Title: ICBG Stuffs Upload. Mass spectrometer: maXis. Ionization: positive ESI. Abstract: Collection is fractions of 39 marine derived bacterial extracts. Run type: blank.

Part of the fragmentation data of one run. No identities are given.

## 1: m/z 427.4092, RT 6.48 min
* 427.407 = 1000
* 425.357 = 138
* 405.160 = 115
* 402.445 = 111
* 394.408 = 107
* 383.253 = 117
* 382.354 = 125
* 369.129 = 117
* 359.035 = 115
* 344.983 = 273
* 341.093 = 123
* 331.184 = 125
* 326.968 = 320
* 311.298 = 275
* 310.290 = 109
* 309.277 = 219
* 297.284 = 113
* 294.033 = 117
* 256.272 = 154
* 255.277 = 387
* 168.051 = 107
* 154.931 = 172
* 149.101 = 115
* 149.044 = 259
* 136.923 = 150
* 131.089 = 283
* 117.103 = 132
* 99.913 = 107

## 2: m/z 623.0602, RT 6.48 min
* 621.403 = 1000
* 620.510 = 548
* 620.390 = 670
* 620.067 = 487
* 619.396 = 765
* 538.950 = 626
* 537.349 = 469
* 490.741 = 496
* 382.354 = 513
* 381.282 = 469
* 373.087 = 487
* 357.132 = 774
* 323.251 = 713
* 323.110 = 496
* 320.022 = 478
* 299.163 = 478
* 222.122 = 469
* 221.061 = 461
* 215.086 = 721
* 184.050 = 469
* 172.156 = 626
* 167.062 = 513
* 158.023 = 461
* 149.057 = 548
* 135.063 = 582
* 133.087 = 835
* 132.987 = 461
* 116.964 = 469

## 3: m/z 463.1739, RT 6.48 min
* 461.348 = 225
* 437.183 = 589
* 419.176 = 984
* 401.169 = 437
* 401.116 = 241
* 399.145 = 215
* 397.109 = 329
* 392.150 = 260
* 383.153 = 260
* 383.083 = 319
* 365.142 = 260
* 355.131 = 267
* 338.127 = 234
* 301.056 = 222
* 300.068 = 270
* 299.057 = 482
* 294.002 = 280
* 285.011 = 293
* 283.034 = 212
* 281.045 = 358
* 278.009 = 228
* 266.999 = 303
* 227.038 = 231
* 225.042 = 1000
* 207.030 = 645
* 187.021 = 306
* 175.043 = 208
* 133.014 = 241

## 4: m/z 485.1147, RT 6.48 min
* 485.119 = 177
* 460.209 = 194
* 438.295 = 292
* 437.182 = 320
* 420.189 = 203
* 419.174 = 1000
* 417.154 = 269
* 402.190 = 229
* 401.230 = 243
* 401.156 = 269
* 383.440 = 160
* 383.152 = 463
* 373.041 = 171
* 365.145 = 334
* 356.995 = 160
* 345.005 = 191
* 341.982 = 166
* 320.998 = 166
* 315.274 = 166
* 285.271 = 166
* 282.227 = 160
* 268.094 = 160
* 265.004 = 174
* 256.986 = 189
* 254.046 = 174
* 240.982 = 160
* 201.035 = 171
* 193.019 = 191

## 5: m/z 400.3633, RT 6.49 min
* 400.361 = 137
* 384.350 = 73
* 383.352 = 279
* 382.349 = 1000
* 340.303 = 28
* 283.262 = 42
* 271.026 = 23
* 269.013 = 20
* 254.959 = 15
* 253.016 = 31
* 228.226 = 17
* 210.219 = 22
* 190.161 = 56
* 174.148 = 32
* 173.153 = 108
* 172.151 = 744
* 170.137 = 33
* 149.099 = 73
* 148.116 = 70
* 146.098 = 54
* 131.088 = 43
* 130.106 = 41
* 128.089 = 32
* 121.067 = 17
* 120.085 = 34
* 118.068 = 35
* 103.058 = 53
* 100.057 = 16

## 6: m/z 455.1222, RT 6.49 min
* 424.170 = 673
* 421.192 = 539
* 420.192 = 586
* 408.166 = 539
* 407.134 = 519
* 394.250 = 519
* 353.064 = 558
* 345.174 = 510
* 324.166 = 500
* 324.089 = 740
* 316.937 = 548
* 284.035 = 529
* 267.000 = 711
* 260.248 = 490
* 255.958 = 548
* 255.068 = 490
* 251.085 = 558
* 247.168 = 1000
* 240.956 = 510
* 233.201 = 548
* 210.080 = 529
* 209.009 = 769
* 200.167 = 539
* 184.237 = 500
* 184.153 = 577
* 173.155 = 856
* 172.153 = 548
* 141.077 = 654

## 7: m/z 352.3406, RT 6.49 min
* 321.993 = 181
* 313.004 = 219
* 311.051 = 200
* 303.983 = 215
* 295.111 = 223
* 291.166 = 181
* 269.033 = 193
* 268.013 = 196
* 227.020 = 238
* 226.037 = 279
* 225.044 = 1000
* 211.185 = 226
* 207.032 = 245
* 205.001 = 193
* 194.969 = 223
* 182.060 = 204
* 181.098 = 234
* 178.961 = 208
* 174.954 = 181
* 168.939 = 208
* 157.170 = 234
* 142.938 = 204
* 141.067 = 241
* 139.083 = 181
* 132.085 = 204
* 114.934 = 193
* 114.062 = 253
* 99.068 = 208

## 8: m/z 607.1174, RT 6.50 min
* 607.120 = 1000
* 605.414 = 578
* 605.156 = 467
* 605.075 = 328
* 569.425 = 355
* 536.971 = 355
* 535.975 = 478
* 516.288 = 344
* 464.944 = 456
* 445.003 = 389
* 401.983 = 444
* 382.346 = 389
* 374.090 = 344
* 370.144 = 350
* 368.161 = 322
* 339.098 = 339
* 336.139 = 333
* 320.022 = 544
* 268.130 = 333
* 246.166 = 355
* 244.142 = 361
* 199.116 = 344
* 183.073 = 322
* 172.155 = 922
* 133.887 = 383
* 133.104 = 322
* 130.109 = 344
* 104.875 = 328

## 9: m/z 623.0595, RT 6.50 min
* 623.053 = 1000
* 621.405 = 695
* 619.464 = 232
* 520.959 = 301
* 494.537 = 224
* 476.022 = 219
* 462.963 = 293
* 459.061 = 260
* 437.120 = 232
* 420.331 = 219
* 407.150 = 228
* 405.192 = 232
* 402.974 = 219
* 395.289 = 219
* 391.140 = 358
* 358.308 = 219
* 348.158 = 240
* 321.379 = 264
* 311.212 = 215
* 255.242 = 228
* 221.068 = 224
* 219.174 = 492
* 179.118 = 228
* 171.145 = 252
* 167.061 = 219
* 160.077 = 285
* 146.097 = 240
* 115.098 = 260

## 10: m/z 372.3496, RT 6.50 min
* 357.295 = 105
* 356.294 = 204
* 354.357 = 78
* 332.255 = 56
* 310.304 = 65
* 304.989 = 55
* 299.060 = 74
* 284.267 = 276
* 283.262 = 1000
* 282.274 = 64
* 278.973 = 55
* 268.978 = 134
* 250.972 = 80
* 243.011 = 75
* 230.023 = 55
* 225.043 = 105
* 215.003 = 55
* 208.029 = 68
* 190.999 = 62
* 173.152 = 55
* 170.135 = 54
* 160.047 = 62
* 151.041 = 55
* 146.099 = 277
* 128.092 = 59
* 118.067 = 62
* 116.071 = 56
* 60.016 = 54

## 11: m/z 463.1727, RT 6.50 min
* 442.169 = 229
* 437.189 = 843
* 420.175 = 242
* 419.179 = 1000
* 417.164 = 232
* 401.170 = 365
* 397.116 = 266
* 391.146 = 259
* 383.151 = 430
* 381.116 = 287
* 379.109 = 246
* 373.129 = 317
* 366.161 = 232
* 365.143 = 519
* 300.054 = 270
* 299.061 = 648
* 285.034 = 246
* 283.034 = 304
* 276.990 = 307
* 270.983 = 235
* 254.996 = 501
* 254.969 = 283
* 229.013 = 314
* 225.044 = 897
* 223.065 = 495
* 207.033 = 283
* 203.048 = 379
* 176.994 = 311

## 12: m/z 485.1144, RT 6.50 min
* 457.969 = 251
* 457.065 = 256
* 438.190 = 344
* 437.183 = 401
* 431.951 = 247
* 419.177 = 1000
* 417.166 = 353
* 403.212 = 388
* 401.170 = 952
* 384.152 = 507
* 383.152 = 295
* 382.355 = 247
* 365.146 = 489
* 334.955 = 242
* 321.037 = 247
* 294.135 = 256
* 293.215 = 242
* 291.016 = 383
* 282.040 = 238
* 277.014 = 238
* 265.982 = 282
* 264.011 = 264
* 225.056 = 353
* 223.071 = 361
* 209.011 = 392
* 201.046 = 238
* 161.083 = 247
* 146.090 = 242

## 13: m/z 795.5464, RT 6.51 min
* 795.543 = 1000
* 793.567 = 112
* 793.559 = 128
* 752.459 = 119
* 713.003 = 84
* 681.419 = 95
* 621.898 = 79
* 489.091 = 180
* 487.062 = 87
* 471.084 = 101
* 422.340 = 136
* 408.765 = 79
* 400.365 = 122
* 397.284 = 126
* 396.281 = 333
* 395.255 = 150
* 394.335 = 119
* 391.302 = 89
* 383.355 = 147
* 382.351 = 192
* 345.137 = 85
* 340.942 = 88
* 331.177 = 84
* 321.237 = 79
* 293.144 = 87
* 281.047 = 79
* 195.102 = 91
* 165.067 = 82

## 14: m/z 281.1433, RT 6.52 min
* 241.064 = 64
* 227.020 = 105
* 225.071 = 131
* 225.057 = 80
* 225.043 = 170
* 224.064 = 169
* 223.062 = 1000
* 216.027 = 61
* 211.024 = 107
* 209.800 = 60
* 209.062 = 67
* 209.012 = 113
* 208.068 = 108
* 207.067 = 496
* 207.034 = 74
* 192.996 = 67
* 191.032 = 81
* 190.999 = 61
* 169.033 = 71
* 151.044 = 95
* 151.024 = 101
* 150.972 = 73
* 149.044 = 62
* 149.019 = 77
* 133.051 = 84
* 133.012 = 203
* 130.986 = 59
* 115.000 = 73

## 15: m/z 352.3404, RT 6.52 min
* 350.153 = 425
* 321.080 = 458
* 318.012 = 400
* 314.956 = 425
* 284.980 = 425
* 271.082 = 425
* 257.101 = 450
* 253.242 = 433
* 250.037 = 425
* 244.761 = 425
* 237.085 = 433
* 236.104 = 408
* 227.015 = 725
* 225.083 = 408
* 225.043 = 1000
* 223.063 = 908
* 217.165 = 417
* 211.208 = 408
* 209.011 = 558
* 205.203 = 550
* 196.994 = 417
* 188.933 = 425
* 171.026 = 408
* 147.120 = 425
* 137.036 = 475
* 107.081 = 392
* 98.052 = 492
* 58.975 = 500

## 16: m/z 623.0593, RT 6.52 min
* 623.050 = 1000
* 621.410 = 212
* 621.074 = 219
* 620.396 = 193
* 576.995 = 190
* 549.438 = 183
* 509.960 = 212
* 498.431 = 222
* 484.751 = 193
* 478.966 = 190
* 457.197 = 190
* 430.956 = 193
* 418.987 = 193
* 409.147 = 248
* 382.340 = 203
* 375.211 = 190
* 359.031 = 297
* 278.087 = 186
* 254.957 = 183
* 252.997 = 209
* 239.098 = 199
* 181.106 = 180
* 172.148 = 219
* 171.015 = 274
* 159.103 = 206
* 133.111 = 196
* 114.953 = 180
* 100.078 = 183

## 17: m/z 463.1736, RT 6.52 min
* 459.180 = 299
* 437.185 = 566
* 435.152 = 391
* 419.179 = 474
* 401.167 = 525
* 400.133 = 296
* 397.118 = 438
* 381.072 = 288
* 379.089 = 332
* 377.108 = 354
* 365.146 = 394
* 355.120 = 325
* 344.973 = 296
* 300.057 = 299
* 299.061 = 708
* 291.015 = 314
* 284.000 = 259
* 270.970 = 259
* 268.981 = 307
* 267.006 = 474
* 240.975 = 339
* 232.079 = 310
* 227.042 = 281
* 226.040 = 387
* 225.043 = 1000
* 207.034 = 482
* 189.042 = 263
* 175.014 = 380

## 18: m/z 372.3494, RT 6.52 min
* 365.149 = 103
* 357.302 = 117
* 357.199 = 108
* 356.298 = 392
* 325.309 = 96
* 323.264 = 98
* 311.216 = 100
* 310.334 = 108
* 310.307 = 180
* 286.020 = 138
* 284.263 = 233
* 283.265 = 1000
* 270.977 = 143
* 261.999 = 108
* 223.056 = 164
* 207.030 = 126
* 173.132 = 101
* 172.075 = 96
* 170.104 = 94
* 147.099 = 177
* 146.101 = 519
* 128.091 = 173
* 118.065 = 157
* 115.998 = 103
* 114.970 = 94
* 104.058 = 103
* 95.084 = 94
* 79.003 = 103

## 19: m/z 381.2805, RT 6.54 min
* 381.282 = 693
* 366.290 = 580
* 341.211 = 591
* 341.064 = 568
* 337.098 = 602
* 336.985 = 625
* 333.999 = 625
* 309.209 = 557
* 295.932 = 580
* 283.006 = 557
* 271.030 = 580
* 270.944 = 580
* 269.027 = 1000
* 266.973 = 568
* 256.970 = 784
* 255.011 = 591
* 253.986 = 943
* 241.907 = 625
* 229.984 = 568
* 210.178 = 636
* 207.032 = 557
* 197.009 = 557
* 191.965 = 591
* 176.021 = 614
* 173.151 = 636
* 165.064 = 534
* 149.114 = 534
* 80.008 = 534

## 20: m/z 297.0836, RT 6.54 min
* 285.019 = 500
* 283.034 = 863
* 282.080 = 322
* 281.050 = 322
* 266.996 = 466
* 265.019 = 493
* 253.251 = 370
* 246.001 = 397
* 237.049 = 390
* 236.987 = 322
* 228.978 = 343
* 226.044 = 1000
* 210.960 = 322
* 209.010 = 322
* 197.149 = 356
* 194.997 = 315
* 190.997 = 500
* 187.036 = 370
* 183.097 = 315
* 178.897 = 329
* 160.087 = 322
* 133.017 = 356
* 131.930 = 329
* 123.076 = 343
* 117.086 = 349
* 78.974 = 343
* 53.043 = 356
* 50.917 = 343

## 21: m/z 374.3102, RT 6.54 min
* 372.362 = 135
* 359.989 = 130
* 357.298 = 157
* 356.299 = 947
* 354.328 = 115
* 332.275 = 172
* 326.235 = 115
* 292.283 = 117
* 290.156 = 124
* 283.262 = 749
* 259.959 = 132
* 230.941 = 117
* 207.035 = 188
* 191.996 = 130
* 172.159 = 170
* 162.096 = 128
* 147.096 = 113
* 146.099 = 1000
* 144.083 = 128
* 144.028 = 121
* 135.121 = 117
* 129.090 = 113
* 128.083 = 163
* 109.107 = 141
* 107.091 = 117
* 101.041 = 113
* 99.118 = 121
* 67.049 = 121

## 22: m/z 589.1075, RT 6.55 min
* 589.099 = 1000
* 563.699 = 712
* 514.970 = 650
* 513.838 = 750
* 513.337 = 800
* 466.951 = 700
* 464.749 = 738
* 440.265 = 675
* 406.982 = 650
* 400.251 = 650
* 396.900 = 663
* 381.081 = 800
* 326.109 = 663
* 324.091 = 688
* 284.024 = 638
* 269.008 = 725
* 268.972 = 638
* 263.127 = 638
* 262.102 = 663
* 240.271 = 663
* 218.165 = 688
* 214.178 = 688
* 196.112 = 712
* 172.150 = 825
* 163.029 = 675
* 137.125 = 725
* 133.104 = 712
* 118.013 = 638

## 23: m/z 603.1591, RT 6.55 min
* 603.161 = 780
* 600.893 = 466
* 600.361 = 419
* 578.888 = 283
* 478.957 = 293
* 465.281 = 309
* 418.997 = 592
* 417.028 = 335
* 415.981 = 298
* 404.975 = 319
* 404.961 = 283
* 400.990 = 345
* 386.970 = 424
* 359.962 = 293
* 359.037 = 309
* 330.986 = 304
* 328.981 = 293
* 328.130 = 314
* 321.052 = 293
* 305.029 = 309
* 303.103 = 283
* 301.162 = 309
* 246.171 = 440
* 213.127 = 293
* 172.151 = 1000
* 157.107 = 293
* 147.045 = 319
* 131.088 = 361

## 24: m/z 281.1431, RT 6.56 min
* 269.980 = 69
* 241.065 = 71
* 227.022 = 122
* 226.081 = 70
* 225.069 = 182
* 224.059 = 108
* 223.063 = 1000
* 210.009 = 76
* 208.070 = 142
* 207.065 = 691
* 207.032 = 103
* 194.018 = 63
* 193.033 = 87
* 190.002 = 62
* 189.026 = 94
* 170.035 = 89
* 169.033 = 204
* 167.052 = 186
* 151.028 = 242
* 149.045 = 274
* 149.025 = 85
* 147.089 = 65
* 139.978 = 89
* 135.121 = 65
* 133.051 = 91
* 133.017 = 72
* 115.009 = 63
* 97.070 = 63

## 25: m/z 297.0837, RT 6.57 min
* 292.011 = 286
* 285.039 = 281
* 283.028 = 427
* 281.056 = 330
* 274.148 = 265
* 268.985 = 303
* 268.958 = 265
* 268.039 = 373
* 267.054 = 270
* 266.998 = 1000
* 265.019 = 605
* 253.242 = 286
* 248.989 = 492
* 246.986 = 265
* 238.978 = 297
* 223.056 = 411
* 223.022 = 281
* 210.992 = 357
* 207.040 = 357
* 192.968 = 297
* 184.000 = 297
* 176.879 = 265
* 172.151 = 270
* 151.127 = 324
* 150.975 = 265
* 150.126 = 260
* 114.952 = 324
* 95.101 = 260

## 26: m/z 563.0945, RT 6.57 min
* 563.091 = 442
* 561.390 = 1000
* 559.848 = 320
* 545.091 = 308
* 495.139 = 331
* 460.957 = 785
* 400.007 = 320
* 389.142 = 337
* 386.974 = 401
* 378.028 = 349
* 344.976 = 529
* 329.992 = 413
* 328.112 = 308
* 326.971 = 407
* 303.093 = 337
* 293.294 = 355
* 268.150 = 302
* 265.918 = 308
* 251.076 = 302
* 225.039 = 506
* 207.039 = 395
* 197.118 = 355
* 167.059 = 582
* 166.955 = 326
* 165.166 = 395
* 154.084 = 297
* 149.047 = 709
* 105.072 = 297

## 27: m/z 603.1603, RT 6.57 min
* 603.159 = 746
* 601.451 = 303
* 600.327 = 205
* 545.066 = 208
* 534.399 = 216
* 513.036 = 216
* 460.948 = 224
* 435.766 = 224
* 423.460 = 239
* 422.728 = 242
* 420.992 = 322
* 408.276 = 242
* 393.694 = 224
* 388.962 = 212
* 386.964 = 280
* 372.090 = 269
* 359.996 = 273
* 344.992 = 224
* 324.087 = 208
* 323.186 = 242
* 320.020 = 205
* 290.149 = 212
* 261.211 = 208
* 238.170 = 208
* 184.205 = 205
* 172.154 = 1000
* 83.069 = 205
* 60.986 = 239

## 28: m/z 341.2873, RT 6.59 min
* 325.327 = 357
* 322.310 = 351
* 313.842 = 265
* 312.181 = 260
* 300.988 = 286
* 285.040 = 400
* 283.028 = 584
* 282.180 = 270
* 271.121 = 335
* 268.973 = 276
* 267.039 = 1000
* 266.991 = 330
* 246.022 = 335
* 230.974 = 260
* 228.992 = 335
* 226.245 = 286
* 209.012 = 567
* 207.032 = 286
* 187.063 = 378
* 184.148 = 254
* 174.129 = 265
* 168.978 = 292
* 166.044 = 330
* 162.978 = 308
* 158.912 = 286
* 141.070 = 346
* 114.021 = 276
* 95.086 = 286

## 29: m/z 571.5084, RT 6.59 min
* 571.503 = 1000
* 559.330 = 50
* 510.081 = 51
* 463.954 = 70
* 422.004 = 61
* 401.991 = 55
* 399.373 = 75
* 382.343 = 63
* 340.298 = 166
* 305.184 = 51
* 268.283 = 49
* 267.009 = 61
* 226.039 = 49
* 223.041 = 53
* 217.130 = 51
* 178.109 = 51
* 172.149 = 94
* 171.088 = 54
* 169.032 = 50
* 157.045 = 52
* 153.005 = 87
* 149.099 = 141
* 149.021 = 134
* 146.990 = 49
* 135.082 = 51
* 132.089 = 75
* 131.089 = 51
* 103.058 = 86

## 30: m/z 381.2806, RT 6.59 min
* 347.205 = 219
* 325.047 = 178
* 285.046 = 178
* 269.015 = 248
* 268.035 = 178
* 265.004 = 200
* 264.975 = 178
* 259.053 = 207
* 252.982 = 241
* 243.028 = 196
* 238.078 = 196
* 234.983 = 189
* 225.043 = 230
* 213.088 = 193
* 211.116 = 215
* 211.039 = 178
* 211.009 = 193
* 186.014 = 193
* 182.076 = 193
* 174.158 = 182
* 173.178 = 200
* 172.153 = 1000
* 157.060 = 304
* 131.086 = 178
* 130.104 = 185
* 123.140 = 178
* 123.080 = 185
* 110.974 = 178

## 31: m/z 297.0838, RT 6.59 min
* 293.011 = 446
* 284.022 = 251
* 283.030 = 555
* 267.073 = 280
* 266.997 = 1000
* 265.023 = 403
* 255.001 = 246
* 248.984 = 583
* 247.971 = 512
* 246.044 = 308
* 231.013 = 242
* 225.042 = 521
* 223.043 = 341
* 214.862 = 261
* 209.011 = 398
* 207.033 = 251
* 205.024 = 384
* 191.082 = 242
* 186.221 = 265
* 177.075 = 246
* 170.000 = 303
* 160.012 = 251
* 154.126 = 223
* 129.916 = 237
* 125.065 = 237
* 119.090 = 242
* 119.052 = 289
* 105.066 = 237

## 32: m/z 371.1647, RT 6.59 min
* 371.164 = 412
* 363.965 = 239
* 356.298 = 1000
* 332.260 = 261
* 328.000 = 226
* 325.962 = 252
* 325.320 = 350
* 322.350 = 234
* 310.320 = 407
* 299.054 = 234
* 283.262 = 991
* 265.036 = 265
* 258.973 = 234
* 250.962 = 341
* 226.034 = 226
* 225.040 = 239
* 216.013 = 350
* 202.037 = 226
* 172.182 = 261
* 162.887 = 239
* 146.100 = 951
* 145.161 = 234
* 133.095 = 221
* 128.941 = 234
* 111.049 = 226
* 108.088 = 230
* 105.038 = 230
* 98.045 = 283

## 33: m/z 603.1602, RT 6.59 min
* 603.153 = 502
* 600.458 = 221
* 600.385 = 218
* 599.896 = 292
* 599.865 = 218
* 494.320 = 214
* 478.959 = 225
* 428.195 = 214
* 418.993 = 240
* 370.052 = 210
* 357.141 = 236
* 302.048 = 218
* 287.166 = 207
* 282.040 = 199
* 280.120 = 199
* 273.017 = 203
* 271.001 = 391
* 243.124 = 199
* 233.204 = 207
* 223.057 = 247
* 185.930 = 218
* 173.151 = 343
* 172.180 = 240
* 172.151 = 1000
* 165.156 = 255
* 162.134 = 214
* 148.114 = 218
* 129.047 = 225

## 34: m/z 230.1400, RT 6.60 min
* 227.968 = 216
* 226.975 = 198
* 224.931 = 207
* 219.801 = 220
* 202.082 = 234
* 200.043 = 234
* 195.975 = 234
* 195.002 = 198
* 192.980 = 234
* 179.049 = 207
* 174.955 = 225
* 172.159 = 225
* 171.018 = 264
* 168.056 = 308
* 167.056 = 582
* 166.948 = 225
* 157.003 = 207
* 151.040 = 361
* 150.046 = 330
* 149.044 = 634
* 145.979 = 260
* 143.930 = 203
* 142.078 = 198
* 135.966 = 220
* 135.046 = 216
* 133.051 = 1000
* 114.089 = 194
* 112.975 = 189

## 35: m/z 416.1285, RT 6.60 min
* 402.969 = 430
* 384.968 = 367
* 365.138 = 372
* 355.030 = 304
* 345.016 = 324
* 342.996 = 710
* 326.987 = 420
* 324.988 = 546
* 324.330 = 309
* 314.935 = 353
* 297.275 = 604
* 287.003 = 493
* 286.000 = 541
* 285.006 = 1000
* 283.253 = 324
* 271.992 = 483
* 270.984 = 676
* 269.990 = 329
* 268.977 = 502
* 267.000 = 788
* 254.960 = 449
* 252.974 = 435
* 249.004 = 314
* 223.071 = 309
* 172.157 = 425
* 169.036 = 889
* 151.022 = 469
* 133.052 = 300

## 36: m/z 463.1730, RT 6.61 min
* 458.172 = 652
* 440.158 = 331
* 437.187 = 914
* 435.158 = 477
* 419.176 = 1000
* 401.165 = 598
* 399.128 = 316
* 397.113 = 287
* 383.151 = 396
* 383.092 = 362
* 381.079 = 253
* 365.141 = 443
* 365.083 = 316
* 309.043 = 259
* 302.994 = 276
* 299.063 = 621
* 291.017 = 359
* 281.051 = 382
* 258.979 = 281
* 254.975 = 264
* 240.958 = 354
* 226.039 = 759
* 225.042 = 566
* 209.007 = 264
* 207.029 = 379
* 192.991 = 256
* 176.998 = 658
* 167.056 = 244

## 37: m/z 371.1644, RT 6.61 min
* 371.160 = 437
* 356.294 = 531
* 350.998 = 194
* 332.260 = 343
* 325.327 = 317
* 324.322 = 204
* 310.000 = 178
* 285.008 = 265
* 283.300 = 178
* 283.264 = 369
* 268.998 = 204
* 268.987 = 265
* 262.021 = 191
* 225.041 = 246
* 214.023 = 188
* 201.164 = 172
* 201.040 = 197
* 160.081 = 172
* 147.139 = 168
* 147.118 = 168
* 146.099 = 1000
* 142.160 = 168
* 135.001 = 201
* 131.031 = 214
* 128.087 = 172
* 117.073 = 197
* 105.070 = 307
* 97.105 = 168

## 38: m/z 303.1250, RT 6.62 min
* 297.038 = 496
* 287.002 = 540
* 285.067 = 416
* 285.012 = 1000
* 284.966 = 416
* 283.053 = 407
* 273.010 = 460
* 268.980 = 796
* 267.034 = 451
* 259.088 = 434
* 252.976 = 540
* 250.987 = 682
* 250.961 = 752
* 240.952 = 566
* 234.895 = 504
* 223.963 = 407
* 221.071 = 425
* 204.947 = 513
* 199.024 = 487
* 190.069 = 522
* 136.082 = 434
* 133.098 = 434
* 130.072 = 460
* 123.080 = 575
* 119.031 = 416
* 109.095 = 425
* 96.089 = 434
* 89.026 = 628

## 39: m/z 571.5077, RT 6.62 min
* 571.503 = 1000
* 569.466 = 47
* 569.412 = 47
* 519.949 = 48
* 518.934 = 53
* 483.045 = 53
* 429.080 = 47
* 402.972 = 59
* 399.377 = 71
* 382.351 = 58
* 381.365 = 46
* 341.303 = 47
* 340.298 = 189
* 292.025 = 49
* 267.999 = 64
* 227.245 = 49
* 226.039 = 65
* 223.053 = 46
* 210.224 = 57
* 202.096 = 62
* 172.145 = 104
* 163.085 = 50
* 149.098 = 88
* 131.089 = 216
* 123.065 = 48
* 121.069 = 58
* 109.080 = 63
* 103.056 = 105

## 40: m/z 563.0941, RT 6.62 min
* 563.094 = 1000
* 561.398 = 834
* 560.391 = 662
* 496.373 = 344
* 478.976 = 563
* 426.177 = 391
* 418.994 = 503
* 400.980 = 788
* 394.941 = 371
* 391.204 = 351
* 346.978 = 411
* 344.973 = 351
* 301.095 = 351
* 267.109 = 364
* 258.074 = 358
* 233.067 = 834
* 226.031 = 358
* 225.039 = 729
* 193.019 = 358
* 183.078 = 391
* 179.022 = 397
* 173.146 = 364
* 149.049 = 589
* 137.044 = 404
* 133.019 = 371
* 129.077 = 351
* 115.092 = 351
* 94.072 = 404

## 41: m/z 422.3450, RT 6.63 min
* 422.342 = 1000
* 419.176 = 114
* 401.170 = 114
* 391.189 = 105
* 383.055 = 138
* 365.165 = 166
* 334.318 = 110
* 315.161 = 118
* 291.018 = 120
* 274.010 = 108
* 272.977 = 103
* 267.174 = 114
* 265.049 = 105
* 264.904 = 116
* 256.037 = 108
* 252.981 = 114
* 247.932 = 140
* 225.041 = 120
* 207.016 = 114
* 199.094 = 114
* 195.094 = 151
* 184.078 = 105
* 169.961 = 105
* 168.998 = 116
* 168.929 = 127
* 167.061 = 110
* 130.997 = 110
* 107.085 = 108

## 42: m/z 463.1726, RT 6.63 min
* 440.149 = 189
* 437.186 = 329
* 435.145 = 227
* 420.175 = 142
* 419.177 = 1000
* 417.139 = 170
* 401.165 = 259
* 397.110 = 271
* 384.147 = 150
* 383.150 = 194
* 383.099 = 203
* 365.147 = 273
* 365.077 = 212
* 341.045 = 159
* 301.055 = 165
* 300.059 = 147
* 299.063 = 195
* 281.053 = 262
* 268.997 = 164
* 267.003 = 185
* 265.014 = 156
* 240.957 = 267
* 226.945 = 153
* 226.044 = 170
* 225.041 = 650
* 223.061 = 292
* 217.062 = 188
* 176.999 = 192

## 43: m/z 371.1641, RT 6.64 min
* 371.160 = 508
* 324.326 = 161
* 311.297 = 239
* 301.037 = 183
* 299.276 = 188
* 285.008 = 312
* 283.013 = 169
* 270.277 = 169
* 268.977 = 436
* 267.276 = 151
* 267.028 = 159
* 250.975 = 164
* 248.983 = 194
* 223.059 = 185
* 219.227 = 145
* 216.170 = 156
* 208.038 = 234
* 191.001 = 175
* 189.165 = 145
* 174.082 = 175
* 146.103 = 1000
* 128.107 = 177
* 121.061 = 156
* 114.091 = 145
* 105.084 = 142
* 98.020 = 151
* 95.088 = 164
* 94.985 = 148

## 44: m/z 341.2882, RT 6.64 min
* 299.056 = 615
* 298.053 = 573
* 288.050 = 521
* 284.038 = 792
* 284.027 = 802
* 282.926 = 604
* 267.030 = 833
* 266.993 = 1000
* 265.030 = 760
* 257.142 = 500
* 255.959 = 594
* 236.951 = 531
* 227.023 = 979
* 225.042 = 656
* 210.988 = 615
* 209.933 = 531
* 207.032 = 646
* 193.019 = 958
* 188.966 = 573
* 167.093 = 552
* 165.023 = 656
* 144.080 = 573
* 141.075 = 531
* 139.990 = 583
* 136.121 = 615
* 131.082 = 531
* 103.026 = 573
* 101.015 = 646

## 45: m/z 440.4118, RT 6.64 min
* 440.418 = 173
* 424.405 = 181
* 419.185 = 126
* 412.941 = 166
* 401.164 = 124
* 396.971 = 168
* 388.456 = 145
* 383.164 = 147
* 382.347 = 171
* 341.320 = 164
* 340.321 = 968
* 333.102 = 122
* 291.016 = 119
* 285.270 = 151
* 284.265 = 531
* 283.261 = 1000
* 271.102 = 134
* 257.031 = 130
* 255.006 = 128
* 242.043 = 122
* 201.108 = 119
* 199.108 = 122
* 189.045 = 190
* 188.027 = 139
* 150.126 = 179
* 122.097 = 173
* 109.086 = 124
* 102.092 = 260

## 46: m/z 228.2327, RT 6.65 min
* 212.114 = 215
* 203.078 = 203
* 201.139 = 231
* 200.145 = 186
* 191.998 = 219
* 191.949 = 215
* 182.901 = 174
* 182.033 = 194
* 180.986 = 223
* 179.004 = 190
* 176.153 = 256
* 167.055 = 372
* 166.044 = 186
* 165.967 = 215
* 165.084 = 194
* 162.089 = 194
* 159.098 = 186
* 158.940 = 174
* 151.029 = 219
* 149.044 = 1000
* 147.016 = 174
* 145.017 = 207
* 133.051 = 289
* 116.843 = 186
* 116.103 = 186
* 115.009 = 231
* 105.025 = 178
* 85.922 = 182

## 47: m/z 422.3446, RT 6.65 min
* 422.344 = 1000
* 420.160 = 254
* 420.038 = 219
* 419.174 = 702
* 400.888 = 228
* 384.154 = 237
* 383.154 = 417
* 365.152 = 228
* 347.145 = 224
* 318.946 = 254
* 281.990 = 228
* 279.179 = 246
* 270.111 = 219
* 249.984 = 219
* 237.110 = 228
* 233.125 = 224
* 232.846 = 268
* 229.032 = 228
* 223.143 = 254
* 221.049 = 237
* 207.099 = 241
* 207.021 = 237
* 206.049 = 246
* 149.045 = 237
* 145.073 = 246
* 140.971 = 219
* 129.068 = 232
* 127.002 = 272

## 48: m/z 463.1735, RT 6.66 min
* 440.153 = 271
* 437.185 = 648
* 435.151 = 604
* 420.174 = 613
* 419.175 = 858
* 417.143 = 330
* 415.120 = 264
* 401.167 = 566
* 397.114 = 701
* 381.121 = 271
* 367.138 = 286
* 365.154 = 299
* 309.043 = 286
* 299.064 = 440
* 287.002 = 280
* 283.029 = 355
* 281.049 = 531
* 273.010 = 450
* 270.984 = 271
* 254.973 = 318
* 226.038 = 299
* 225.046 = 1000
* 223.063 = 664
* 207.034 = 516
* 194.026 = 299
* 177.002 = 314
* 149.047 = 305
* 117.071 = 318

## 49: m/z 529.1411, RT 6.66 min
* 529.144 = 1000
* 526.315 = 261
* 517.604 = 206
* 486.706 = 202
* 480.968 = 214
* 468.969 = 237
* 402.961 = 331
* 398.107 = 214
* 387.172 = 206
* 361.029 = 214
* 351.133 = 257
* 338.744 = 218
* 331.160 = 292
* 329.004 = 234
* 326.961 = 206
* 308.039 = 218
* 297.117 = 226
* 259.034 = 206
* 253.019 = 230
* 247.056 = 237
* 225.042 = 202
* 214.038 = 206
* 209.007 = 218
* 199.162 = 222
* 172.148 = 374
* 148.118 = 226
* 133.093 = 292
* 102.073 = 218

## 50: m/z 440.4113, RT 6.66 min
* 438.283 = 579
* 437.191 = 528
* 426.408 = 365
* 420.176 = 390
* 419.180 = 817
* 401.166 = 459
* 375.215 = 396
* 371.155 = 598
* 341.316 = 497
* 340.323 = 912
* 332.072 = 365
* 300.285 = 899
* 296.012 = 377
* 285.006 = 522
* 283.264 = 1000
* 269.987 = 352
* 254.067 = 371
* 228.990 = 371
* 224.026 = 384
* 223.036 = 648
* 196.081 = 346
* 168.141 = 736
* 160.110 = 421
* 150.130 = 371
* 131.104 = 396
* 122.096 = 352
* 102.094 = 390
* 98.918 = 346

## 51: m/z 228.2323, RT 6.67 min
* 228.231 = 230
* 211.992 = 173
* 211.000 = 222
* 210.989 = 254
* 199.069 = 226
* 197.118 = 157
* 193.033 = 177
* 193.001 = 181
* 178.993 = 169
* 178.047 = 230
* 172.154 = 222
* 172.125 = 161
* 172.013 = 161
* 168.980 = 169
* 167.992 = 161
* 167.055 = 347
* 158.927 = 157
* 154.830 = 286
* 152.025 = 214
* 149.045 = 1000
* 148.937 = 157
* 145.061 = 177
* 142.078 = 153
* 133.049 = 427
* 132.087 = 246
* 124.960 = 190
* 110.109 = 153
* 105.021 = 210
